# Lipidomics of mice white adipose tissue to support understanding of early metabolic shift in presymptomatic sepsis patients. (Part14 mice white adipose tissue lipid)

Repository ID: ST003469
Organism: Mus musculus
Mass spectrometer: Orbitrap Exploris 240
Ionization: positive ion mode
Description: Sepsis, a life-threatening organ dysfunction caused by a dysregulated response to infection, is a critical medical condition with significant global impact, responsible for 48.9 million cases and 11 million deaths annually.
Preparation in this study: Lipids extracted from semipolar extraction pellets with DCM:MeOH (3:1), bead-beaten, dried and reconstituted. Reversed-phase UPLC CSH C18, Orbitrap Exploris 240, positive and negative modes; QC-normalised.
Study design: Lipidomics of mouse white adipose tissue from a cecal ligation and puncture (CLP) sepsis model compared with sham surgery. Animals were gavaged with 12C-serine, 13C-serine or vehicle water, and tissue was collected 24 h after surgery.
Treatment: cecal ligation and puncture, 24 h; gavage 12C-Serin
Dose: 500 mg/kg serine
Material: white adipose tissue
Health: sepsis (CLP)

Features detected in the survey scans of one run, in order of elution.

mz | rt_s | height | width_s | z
630.125 | 176 | 4.1e6 | 5 | -
207.033 | 176 | 3.9e6 | 6 | -
429.089 | 176 | 3.5e6 | 5 | -
375.095 | 176 | 2.9e6 | 5 | -
285.010 | 176 | 2.7e6 | 4 | -
227.022 | 176 | 2.3e6 | 5 | -
315.093 | 176 | 2.2e6 | 5 | -
281.052 | 176 | 1.7e6 | 6 | -
636.149 | 177 | 3.3e6 | 5 | -
268.978 | 177 | 2.5e6 | 5 | -
655.206 | 177 | 2.4e6 | 5 | -
672.204 | 177 | 1.9e6 | 6 | -
359.028 | 177 | 2.1e6 | 5 | -
224.128 | 179 | 7.9e5 | 11 | -
312.362 | 181 | 1.7e6 | 4 | -
850.251 | 181 | 3.9e5 | 15 | -
681.494 | 182 | 3.6e5 | 3 | 2
763.566 | 183 | 2.2e6 | 4 | 1
443.268 | 183 | 2.0e6 | 4 | 1
746.596 | 183 | 1.6e6 | 3 | -
790.559 | 183 | 1.2e6 | 5 | 1
515.328 | 183 | 1.1e6 | 4 | 1
588.418 | 183 | 8.9e5 | 5 | 1
762.570 | 183 | 5.8e5 | 3 | -
597.116 | 183 | 5.0e5 | 4 | 1
776.232 | 183 | 4.3e5 | 43 | -
511.255 | 183 | 3.6e5 | 3 | -
214.918 | 183 | 1.5e6 | 3 | -
371.240 | 183 | 7.5e5 | 5 | 1
411.243 | 183 | 7.4e5 | 5 | 1
255.944 | 183 | 7.2e5 | 3 | -
579.105 | 183 | 5.2e5 | 3 | 1
758.436 | 183 | 4.6e5 | 3 | -
466.178 | 183 | 3.6e5 | 3 | -
548.202 | 183 | 3.3e5 | 3 | -
450.201 | 183 | 3.3e5 | 3 | -
573.227 | 183 | 2.9e5 | 3 | -
812.543 | 183 | 2.9e5 | 4 | -
232.928 | 184 | 7.6e5 | 3 | -
506.192 | 184 | 6.9e5 | 3 | -
300.145 | 184 | 4.7e5 | 9 | -
716.428 | 184 | 4.6e5 | 3 | 1
469.232 | 184 | 4.4e5 | 3 | -
210.110 | 184 | 4.1e5 | 5 | -
282.905 | 184 | 3.6e5 | 5 | -
236.168 | 184 | 3.4e5 | 6 | -
702.374 | 184 | 3.4e5 | 3 | -
331.248 | 184 | 3.4e5 | 5 | -
500.175 | 184 | 3.3e5 | 3 | -
659.482 | 185 | 2.9e5 | 4 | -
688.161 | 186 | 1.3e6 | 3 | 1
671.135 | 186 | 7.8e5 | 4 | 1
637.468 | 186 | 3.3e5 | 5 | 2
685.258 | 186 | 2.9e5 | 4 | -
778.211 | 186 | 2.9e5 | 3 | 1
582.207 | 187 | 4.1e5 | 3 | -
764.159 | 188 | 1.2e6 | 3 | 1
770.668 | 188 | 9.4e5 | 3 | 1
798.699 | 188 | 8.3e5 | 2 | -
401.341 | 188 | 3.2e5 | 3 | -
527.221 | 188 | 2.9e5 | 7 | -
788.543 | 189 | 1.2e6 | 6 | 1
502.410 | 189 | 5.7e5 | 6 | 1
675.517 | 189 | 5.0e5 | 3 | 1
653.535 | 189 | 4.1e5 | 3 | -
284.295 | 189 | 2.8e5 | 4 | -
507.365 | 189 | 6.5e5 | 5 | 1
370.368 | 189 | 4.1e5 | 4 | -
817.578 | 189 | 3.5e5 | 7 | -
832.569 | 189 | 3.4e5 | 5 | 1
616.462 | 189 | 2.9e5 | 10 | -
791.548 | 190 | 3.6e6 | 3 | 1
770.535 | 190 | 2.7e6 | 4 | 1
818.566 | 190 | 2.6e6 | 3 | 1
1121.866 | 190 | 2.4e6 | 3 | 1
741.092 | 190 | 2.1e6 | 3 | -
397.272 | 190 | 1.7e6 | 3 | 1
741.585 | 190 | 1.5e6 | 3 | 1
983.708 | 190 | 7.6e5 | 3 | 2
763.053 | 190 | 7.5e5 | 3 | 1
549.454 | 190 | 6.2e5 | 3 | 2
1149.856 | 190 | 5.9e5 | 3 | 1
740.092 | 190 | 5.9e5 | 2 | -
460.259 | 190 | 5.1e5 | 3 | -
923.738 | 190 | 4.6e5 | 3 | 1
805.057 | 190 | 4.5e5 | 3 | 2
920.246 | 190 | 3.9e5 | 3 | -
825.535 | 190 | 3.5e5 | 3 | -
900.801 | 190 | 3.4e5 | 7 | 1
840.159 | 190 | 3.2e5 | 4 | -
565.430 | 190 | 3.1e5 | 3 | 2
874.785 | 190 | 3.0e5 | 5 | 1
806.512 | 190 | 2.8e5 | 3 | 1
359.316 | 191 | 3.3e6 | 4 | 1
741.641 | 191 | 3.0e6 | 5 | -
341.305 | 191 | 2.5e6 | 5 | 1
762.569 | 191 | 1.2e6 | 5 | -
1037.826 | 191 | 1.1e6 | 3 | 1
785.599 | 191 | 9.0e5 | 4 | 1
853.538 | 191 | 9.0e5 | 5 | 1
427.291 | 191 | 7.8e5 | 5 | 1
760.647 | 191 | 5.9e5 | 5 | 1
1120.869 | 191 | 5.5e5 | 3 | -
376.342 | 191 | 4.5e5 | 5 | 1
854.488 | 191 | 4.1e5 | 5 | 1
785.548 | 191 | 4.1e5 | 5 | 1
461.241 | 191 | 3.3e5 | 3 | -
1021.849 | 191 | 3.2e5 | 3 | 1
1090.739 | 191 | 3.2e5 | 5 | 1
745.086 | 191 | 3.2e5 | 3 | -
459.240 | 191 | 3.1e5 | 5 | -
453.253 | 191 | 3.1e5 | 7 | 1
697.491 | 191 | 3.1e5 | 3 | -
841.159 | 191 | 3.0e5 | 3 | -
769.575 | 191 | 2.4e6 | 5 | 1
690.140 | 191 | 1.8e6 | 5 | 1
694.483 | 191 | 1.1e6 | 5 | 1
371.240 | 191 | 9.5e5 | 7 | -
768.578 | 191 | 6.7e5 | 5 | -
679.519 | 191 | 5.4e5 | 5 | 1
718.501 | 191 | 4.3e5 | 8 | 1
665.530 | 191 | 3.8e5 | 5 | 1
765.608 | 192 | 4.7e5 | 6 | -
814.559 | 193 | 1.3e6 | 5 | 1
816.574 | 193 | 9.2e5 | 7 | -
597.115 | 193 | 8.8e5 | 3 | 1
528.427 | 193 | 8.7e5 | 5 | 1
511.256 | 193 | 7.7e5 | 5 | 1
533.381 | 193 | 6.7e5 | 5 | 1
336.326 | 193 | 4.3e5 | 3 | -
396.232 | 193 | 3.9e5 | 8 | 1
566.441 | 193 | 3.6e5 | 8 | -
783.664 | 193 | 3.5e5 | 3 | -
210.110 | 193 | 3.0e5 | 7 | -
593.158 | 193 | 2.6e6 | 5 | 1
788.544 | 193 | 1.6e6 | 4 | 1
571.428 | 193 | 3.4e5 | 5 | -
798.699 | 194 | 7.5e5 | 4 | 1
770.669 | 194 | 7.2e5 | 3 | -
579.105 | 194 | 5.5e5 | 6 | -
642.174 | 194 | 4.9e5 | 3 | 1
580.106 | 194 | 3.4e5 | 3 | -
527.159 | 194 | 3.2e5 | 3 | -
505.178 | 194 | 2.4e6 | 4 | 1
449.115 | 194 | 2.1e6 | 3 | 1
564.251 | 194 | 1.3e6 | 3 | 1
359.029 | 194 | 6.6e5 | 4 | 1
524.099 | 194 | 5.7e5 | 3 | -
656.191 | 194 | 3.4e5 | 5 | 1
281.053 | 194 | 2.9e5 | 6 | -
658.203 | 195 | 3.7e6 | 3 | 1
635.129 | 195 | 2.3e6 | 3 | 1
686.235 | 195 | 1.6e6 | 3 | 1
672.219 | 195 | 1.3e6 | 4 | 1
537.148 | 195 | 1.1e6 | 5 | 1
595.134 | 195 | 9.4e5 | 3 | 1
651.102 | 195 | 8.6e5 | 3 | 1
523.096 | 195 | 6.9e5 | 4 | -
549.416 | 195 | 4.1e5 | 4 | 2
525.095 | 195 | 3.1e5 | 3 | -
468.389 | 195 | 2.9e5 | 16 | -
464.374 | 196 | 5.0e5 | 4 | -
447.099 | 196 | 3.3e6 | 4 | 1
582.207 | 196 | 2.5e6 | 4 | 1
559.131 | 196 | 1.5e6 | 4 | 1
575.105 | 196 | 1.4e6 | 3 | 1
415.037 | 196 | 8.9e5 | 4 | 1
391.284 | 196 | 8.1e5 | 4 | -
413.267 | 196 | 4.1e5 | 3 | -
482.405 | 196 | 3.6e5 | 39 | -
436.342 | 196 | 3.2e5 | 3 | -
503.107 | 197 | 3.3e6 | 4 | 1
596.223 | 197 | 1.2e6 | 5 | 1
536.165 | 197 | 2.9e5 | 5 | -
611.168 | 198 | 3.1e6 | 5 | 1
656.226 | 198 | 2.7e6 | 3 | 1
524.130 | 198 | 2.1e6 | 3 | 1
778.210 | 198 | 1.8e6 | 3 | 1
507.103 | 198 | 1.6e6 | 3 | 1
568.192 | 198 | 1.5e6 | 3 | -
569.192 | 198 | 1.0e6 | 3 | -
570.189 | 198 | 6.5e5 | 3 | 1
431.068 | 198 | 6.5e5 | 5 | 1
684.257 | 198 | 5.4e5 | 5 | 1
505.086 | 198 | 3.5e5 | 4 | -
527.403 | 198 | 3.3e5 | 3 | 2
521.118 | 198 | 2.8e6 | 4 | 1
632.194 | 198 | 7.0e5 | 6 | 1
649.124 | 198 | 5.9e5 | 5 | 1
764.159 | 198 | 4.1e5 | 4 | 1
633.150 | 199 | 5.0e5 | 5 | 1
690.162 | 199 | 3.6e5 | 3 | 1
393.298 | 200 | 3.7e6 | 3 | 1
444.405 | 200 | 2.0e6 | 3 | 1
259.190 | 200 | 1.9e6 | 3 | 1
416.374 | 200 | 1.3e6 | 3 | 1
409.271 | 200 | 9.3e5 | 3 | 1
430.389 | 200 | 7.9e5 | 5 | 1
840.158 | 200 | 7.8e5 | 4 | 1
241.180 | 200 | 4.1e5 | 3 | -
388.342 | 200 | 3.1e5 | 3 | -
593.158 | 201 | 1.9e6 | 5 | -
594.158 | 201 | 1.2e6 | 3 | -
595.157 | 201 | 7.6e5 | 4 | 1
896.220 | 201 | 4.4e5 | 4 | 1
295.263 | 201 | 3.4e5 | 3 | -
263.237 | 201 | 3.1e5 | 4 | -
690.138 | 202 | 5.0e5 | 3 | 1
593.402 | 202 | 3.7e5 | 3 | 1
588.447 | 203 | 5.8e5 | 3 | 1
644.512 | 203 | 3.4e5 | 3 | 1
452.446 | 204 | 6.5e5 | 4 | 1
524.129 | 204 | 3.0e5 | 3 | -
778.210 | 205 | 1.0e6 | 5 | 1
340.284 | 206 | 3.4e5 | 4 | 2
355.070 | 206 | 2.1e6 | 5 | 1
298.082 | 206 | 6.8e5 | 4 | -
281.051 | 206 | 5.6e5 | 5 | 1
506.209 | 206 | 5.3e5 | 4 | 1
499.107 | 206 | 4.6e5 | 3 | 1
482.173 | 206 | 4.1e5 | 3 | 1
221.084 | 206 | 3.6e5 | 3 | -
239.095 | 206 | 3.5e5 | 4 | -
297.082 | 207 | 3.1e6 | 4 | -
299.062 | 207 | 1.6e6 | 5 | -
461.151 | 207 | 8.4e5 | 4 | 1
300.061 | 207 | 3.7e5 | 4 | -
299.078 | 207 | 3.7e5 | 4 | -
593.158 | 208 | 3.6e6 | 4 | 1
431.068 | 208 | 3.1e6 | 4 | 1
656.226 | 208 | 3.0e6 | 4 | 1
670.242 | 208 | 1.5e6 | 4 | 1
611.168 | 208 | 1.3e6 | 4 | -
612.167 | 208 | 1.0e6 | 4 | 1
429.089 | 208 | 1.0e6 | 4 | 1
684.257 | 208 | 8.9e5 | 4 | 1
649.124 | 208 | 8.7e5 | 4 | 1
503.107 | 208 | 6.0e5 | 3 | 1
447.099 | 208 | 4.4e5 | 4 | -
415.037 | 208 | 2.9e5 | 5 | -
595.135 | 208 | 3.9e6 | 3 | 1
521.118 | 208 | 3.0e6 | 3 | 1
672.219 | 208 | 2.8e6 | 3 | 1
635.128 | 208 | 2.7e6 | 3 | 1
651.102 | 208 | 2.1e6 | 3 | 1
523.096 | 208 | 8.2e5 | 3 | 1
579.105 | 208 | 4.1e5 | 3 | 1
563.074 | 208 | 3.9e5 | 3 | 1
686.234 | 209 | 1.1e6 | 3 | 1
640.231 | 209 | 3.2e5 | 3 | 1
875.294 | 209 | 3.1e5 | 5 | 1
512.467 | 211 | 4.2e5 | 5 | 1
690.140 | 213 | 9.2e5 | 3 | 1
546.407 | 214 | 1.8e6 | 3 | 1
473.318 | 214 | 9.8e5 | 3 | 1
584.452 | 214 | 5.1e5 | 5 | -
518.375 | 214 | 3.3e5 | 4 | -
543.100 | 215 | 5.7e5 | 3 | 1
526.431 | 215 | 3.1e5 | 32 | -
299.062 | 215 | 3.7e6 | 5 | -
202.078 | 215 | 3.7e6 | 3 | 1
580.192 | 215 | 2.8e6 | 4 | 1
223.064 | 215 | 2.2e6 | 4 | -
297.082 | 215 | 1.7e6 | 5 | 1
559.074 | 215 | 1.6e6 | 4 | 1
503.107 | 215 | 1.0e6 | 4 | 1
281.052 | 215 | 8.6e5 | 5 | 1
300.061 | 215 | 7.9e5 | 5 | -
564.160 | 215 | 7.6e5 | 3 | 1
203.086 | 215 | 6.7e5 | 3 | -
225.043 | 215 | 6.3e5 | 4 | -
631.195 | 215 | 5.1e5 | 11 | -
301.058 | 215 | 5.1e5 | 5 | -
681.845 | 215 | 3.7e5 | 5 | -
227.022 | 215 | 3.2e5 | 3 | -
552.160 | 216 | 4.7e5 | 3 | 1
688.198 | 217 | 3.4e5 | 3 | -
438.379 | 217 | 2.9e5 | 28 | -
355.070 | 217 | 1.8e6 | 4 | 1
362.298 | 218 | 2.6e6 | 4 | 2
478.178 | 218 | 1.8e6 | 4 | 1
499.107 | 218 | 4.0e5 | 4 | 1
689.163 | 219 | 4.6e5 | 6 | -
690.161 | 219 | 3.3e5 | 6 | 1
688.162 | 219 | 6.1e5 | 5 | -
562.402 | 221 | 4.4e5 | 4 | 1
762.180 | 221 | 4.7e5 | 5 | -
476.329 | 222 | 3.8e6 | 3 | 1
504.360 | 222 | 2.4e6 | 3 | 1
518.376 | 222 | 1.6e6 | 3 | 1
481.284 | 222 | 8.5e5 | 3 | 1
560.423 | 222 | 5.1e5 | 3 | -
546.407 | 222 | 3.9e5 | 3 | -
459.302 | 223 | 4.1e6 | 3 | 1
388.394 | 224 | 1.6e6 | 52 | -
743.240 | 225 | 2.2e6 | 6 | -
729.225 | 225 | 4.0e6 | 5 | -
268.978 | 225 | 2.3e6 | 4 | -
227.450 | 225 | 2.1e6 | 4 | -
299.079 | 225 | 1.7e6 | 4 | -
464.130 | 226 | 3.5e6 | 4 | -
651.146 | 226 | 3.3e6 | 4 | 1
519.139 | 226 | 3.1e6 | 5 | -
596.156 | 226 | 3.1e6 | 4 | -
716.229 | 226 | 2.9e6 | 5 | -
224.063 | 226 | 2.6e6 | 4 | -
227.022 | 226 | 2.6e6 | 4 | -
285.010 | 227 | 2.8e6 | 5 | -
735.242 | 227 | 2.0e6 | 6 | -
717.231 | 228 | 1.4e6 | 3 | -
633.151 | 229 | 1.6e6 | 3 | -
634.150 | 229 | 1.2e6 | 3 | 1
649.123 | 229 | 1.3e6 | 3 | -
762.180 | 229 | 6.4e5 | 7 | -
651.121 | 229 | 5.0e5 | 4 | -
656.226 | 230 | 1.8e6 | 5 | -
658.225 | 230 | 9.2e5 | 3 | -
670.241 | 230 | 9.5e5 | 7 | -
818.589 | 230 | 4.5e5 | 11 | 1
389.397 | 230 | 4.1e5 | 24 | -
773.551 | 230 | 4.0e5 | 2 | -
224.128 | 231 | 8.4e5 | 57 | -
572.422 | 232 | 1.1e6 | 6 | -
499.334 | 232 | 5.5e5 | 4 | -
800.579 | 232 | 3.6e5 | 5 | -
354.409 | 232 | 1.6e6 | 5 | 1
612.164 | 232 | 3.1e5 | 6 | -
669.153 | 234 | 7.8e5 | 3 | 1
709.145 | 234 | 3.7e5 | 3 | 1
816.574 | 234 | 7.0e5 | 5 | 1
774.564 | 236 | 4.5e5 | 5 | 1
798.562 | 236 | 3.4e5 | 9 | -
340.394 | 237 | 3.4e6 | 5 | 1
675.676 | 237 | 2.9e6 | 3 | 1
360.324 | 237 | 7.4e5 | 4 | 1
716.193 | 238 | 5.0e5 | 5 | 1
744.224 | 238 | 7.3e5 | 5 | 1
432.300 | 240 | 1.7e6 | 4 | 1
483.407 | 240 | 4.3e5 | 3 | 1
409.310 | 240 | 1.2e6 | 4 | -
448.274 | 240 | 4.4e5 | 5 | 1
593.158 | 242 | 8.2e5 | 5 | -
836.254 | 242 | 3.8e5 | 4 | 1
850.179 | 242 | 2.8e5 | 5 | -
760.254 | 243 | 2.7e6 | 5 | 1
822.147 | 243 | 2.4e6 | 4 | 1
513.349 | 243 | 5.6e5 | 4 | 1
800.580 | 243 | 4.9e5 | 5 | 1
780.190 | 243 | 4.1e5 | 3 | 1
371.240 | 243 | 3.9e5 | 4 | -
595.160 | 243 | 3.5e5 | 4 | 1
669.155 | 244 | 3.5e6 | 4 | -
670.155 | 244 | 2.5e6 | 4 | -
706.190 | 244 | 2.4e6 | 3 | 1
671.154 | 244 | 1.8e6 | 4 | 1
746.238 | 244 | 1.2e6 | 5 | 1
709.148 | 244 | 1.1e6 | 5 | 1
816.575 | 244 | 1.0e6 | 4 | 1
586.439 | 244 | 7.8e5 | 4 | 1
772.548 | 244 | 6.8e5 | 5 | 1
725.121 | 244 | 5.4e5 | 5 | 1
838.557 | 244 | 3.2e5 | 3 | -
439.274 | 244 | 3.1e5 | 5 | -
732.222 | 244 | 2.8e6 | 5 | 1
429.089 | 245 | 3.0e5 | 10 | -
538.181 | 246 | 1.1e6 | 6 | 1
908.294 | 246 | 3.2e5 | 5 | 1
852.230 | 246 | 1.6e6 | 5 | 1
398.399 | 246 | 4.1e5 | 4 | 1
505.087 | 248 | 1.4e6 | 4 | 1
758.276 | 248 | 1.2e6 | 5 | 1
577.127 | 248 | 8.3e5 | 5 | 1
297.279 | 248 | 5.2e5 | 4 | -
746.262 | 248 | 5.1e5 | 4 | -
489.055 | 248 | 4.6e5 | 5 | -
595.137 | 248 | 3.4e6 | 5 | -
730.245 | 248 | 2.4e6 | 6 | 1
596.140 | 248 | 2.1e6 | 5 | -
597.138 | 248 | 1.4e6 | 4 | -
707.169 | 248 | 1.1e6 | 4 | 1
723.143 | 248 | 8.9e5 | 5 | 1
312.326 | 248 | 8.9e5 | 4 | 1
685.186 | 248 | 8.3e5 | 5 | -
687.186 | 248 | 5.5e5 | 5 | 1
447.118 | 248 | 3.5e5 | 6 | -
686.187 | 249 | 6.3e5 | 5 | -
446.120 | 249 | 4.9e5 | 6 | -
281.053 | 250 | 3.0e5 | 6 | -
202.078 | 250 | 3.3e6 | 5 | 1
371.101 | 250 | 2.7e6 | 6 | 1
503.107 | 250 | 2.1e6 | 4 | 1
638.270 | 250 | 1.8e6 | 4 | 1
299.062 | 250 | 1.6e6 | 4 | 1
1006.767 | 250 | 1.3e6 | 4 | 1
617.152 | 250 | 8.8e5 | 4 | 1
203.086 | 250 | 6.9e5 | 4 | -
209.102 | 250 | 4.8e5 | 4 | -
652.285 | 250 | 3.2e5 | 5 | -
598.285 | 250 | 3.2e5 | 4 | -
656.226 | 251 | 9.2e5 | 5 | 1
